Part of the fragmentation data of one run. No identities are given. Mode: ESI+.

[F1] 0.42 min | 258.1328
104.107(100%)
210.112(86%)
258.135(84%)
164.107(73%)
212.127(64%)
84.081(60%)
70.065(58%)
86.096(54%)
97.028(40%)
72.081(30%)
84.044(30%)
129.102(29%)
110.071(28%)
111.044(25%)
112.039(23%)
112.050(22%)
143.058(22%)
96.044(19%)
81.034(19%)
130.086(15%)
83.049(13%)
194.117(12%)
130.049(8%)
168.101(7%)
125.071(7%)
138.056(6%)
124.999(6%)
83.060(6%)
169.096(6%)
201.124(5%)
69.070(5%)
213.124(5%)
113.070(5%)
69.034(5%)
102.054(5%)
128.070(5%)

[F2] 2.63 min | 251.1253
251.125(100%)
136.076(14%)
84.081(13%)
110.071(10%)
86.097(8%)
87.055(5%)
56.087(4%)

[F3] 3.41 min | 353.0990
353.099(100%)
110.071(4%)
156.077(4%)
84.081(3%)
343.348(2%)
70.065(2%)
59.980(2%)

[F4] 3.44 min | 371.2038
371.202(100%)
84.081(4%)
86.096(3%)
353.193(3%)
156.077(3%)
70.065(2%)
307.334(2%)
116.142(2%)

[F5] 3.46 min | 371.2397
371.240(100%)
84.081(2%)
86.096(2%)
353.192(1%)
110.071(1%)
120.036(1%)
187.236(1%)
120.108(1%)

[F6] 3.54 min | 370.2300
370.228(100%)
70.065(3%)
81.070(2%)
133.100(2%)
100.119(2%)
84.081(2%)
78.891(2%)

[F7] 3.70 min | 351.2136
351.213(100%)
271.059(7%)
70.066(6%)
287.030(5%)
323.088(5%)
84.081(4%)
103.858(4%)

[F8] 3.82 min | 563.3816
563.377(100%)
158.092(14%)
70.065(11%)
175.119(9%)
86.096(8%)
108.040(8%)
184.217(7%)
102.967(6%)

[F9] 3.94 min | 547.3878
547.387(100%)
236.149(21%)
175.119(9%)
84.081(7%)
70.065(6%)

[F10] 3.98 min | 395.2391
395.240(100%)
377.282(13%)
107.085(10%)
125.096(8%)
133.101(8%)
86.096(6%)
145.100(6%)
95.085(6%)
360.356(6%)
81.070(6%)
105.070(5%)
245.882(5%)
59.089(4%)

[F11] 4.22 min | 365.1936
365.193(100%)
107.086(8%)
318.205(7%)
54.983(7%)
81.070(6%)
78.953(6%)

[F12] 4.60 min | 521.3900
148.003(100%)
486.265(11%)
84.081(10%)
396.258(8%)
108.912(7%)
277.772(6%)
161.207(6%)

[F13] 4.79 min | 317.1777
317.178(100%)
277.141(13%)
56.965(13%)
95.085(10%)
93.070(9%)
81.070(9%)
280.090(9%)
131.166(8%)
122.066(7%)
99.105(7%)

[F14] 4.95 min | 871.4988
409.182(100%)
427.192(66%)
445.202(31%)
407.167(25%)
463.214(24%)
410.184(9%)
428.195(6%)
389.157(6%)
426.190(3%)
425.176(3%)
408.174(3%)
441.171(3%)
464.219(3%)
481.224(2%)
405.152(2%)
680.040(2%)
697.078(2%)
378.655(1%)
797.347(1%)
161.120(1%)
272.064(1%)

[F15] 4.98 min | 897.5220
80.948(100%)
489.235(53%)
453.257(20%)
431.275(5%)
490.237(5%)
249.037(1%)
536.733(1%)
123.985(1%)

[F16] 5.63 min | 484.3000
484.301(100%)
337.234(12%)
81.070(7%)
124.914(5%)
95.085(5%)
309.334(5%)
107.938(5%)
151.166(5%)
253.083(5%)
273.868(5%)
134.836(5%)

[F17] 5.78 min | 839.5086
411.196(100%)
429.208(74%)
427.194(15%)
412.201(8%)
409.184(7%)
430.214(7%)
447.217(6%)
462.818(4%)
710.013(4%)
659.566(4%)
639.527(4%)
147.838(3%)
60.983(3%)

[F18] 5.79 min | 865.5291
80.948(100%)
473.239(47%)
437.263(17%)
473.305(5%)
851.984(5%)
206.853(4%)
246.049(4%)
136.911(4%)
357.281(4%)
246.766(4%)
55.995(3%)

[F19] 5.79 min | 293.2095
293.209(100%)
151.111(58%)
95.049(44%)
95.085(39%)
81.070(31%)
109.101(22%)
67.055(22%)
121.101(20%)
275.199(11%)
133.101(10%)
119.085(10%)
163.112(10%)
107.085(10%)
93.070(8%)
223.133(8%)
165.127(8%)
135.116(8%)
177.127(8%)
149.095(8%)
147.117(7%)
131.085(7%)
69.070(7%)
123.080(7%)
145.101(7%)
55.055(6%)
173.134(6%)
71.086(6%)
197.134(6%)
99.080(5%)
57.070(5%)
137.096(5%)
215.181(5%)
109.065(5%)
269.017(5%)
91.054(5%)
85.065(4%)

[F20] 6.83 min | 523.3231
184.073(100%)
523.323(86%)
86.096(12%)
125.000(4%)
337.910(3%)
398.337(2%)
258.923(2%)

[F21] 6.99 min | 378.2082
337.182(100%)
355.191(41%)
335.166(40%)
378.209(16%)
333.152(6%)
338.182(5%)
312.948(5%)
353.177(5%)
107.936(4%)
151.021(4%)
241.744(4%)
72.937(4%)
103.026(4%)
97.131(4%)

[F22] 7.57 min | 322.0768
299.061(100%)
283.029(15%)
281.051(13%)
300.061(11%)
266.998(4%)
167.062(2%)
72.982(2%)
112.975(2%)
194.954(2%)
94.112(2%)
54.042(1%)

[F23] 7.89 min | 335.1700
335.166(100%)
333.150(37%)
331.136(12%)
72.937(7%)
90.947(4%)
237.056(4%)
255.067(3%)
283.114(3%)
55.935(2%)
266.962(2%)
265.856(2%)
127.153(2%)
67.054(2%)

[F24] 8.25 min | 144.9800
121.966(100%)
62.929(20%)
103.955(10%)
144.982(4%)

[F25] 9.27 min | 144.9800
121.966(100%)
62.929(19%)
103.955(11%)
144.982(3%)
120.965(2%)
122.969(1%)

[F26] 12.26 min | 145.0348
122.019(100%)
121.966(20%)
84.960(16%)
97.007(8%)
62.929(5%)
104.008(3%)
78.997(2%)
103.955(2%)
102.970(2%)
126.955(1%)
145.035(1%)
60.987(1%)
140.029(1%)

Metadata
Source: Mus musculus
Mass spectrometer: Q Exactive
Extract: methanol-water (1:1)
Time: necropsy
Material: stool
Strain: C57BL/6N
Method: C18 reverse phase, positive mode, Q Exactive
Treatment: MV
Sleep: ad libitum
Latitude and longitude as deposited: 42.06 N, 87.67 W
Study: ONR Primary - Stool
Repository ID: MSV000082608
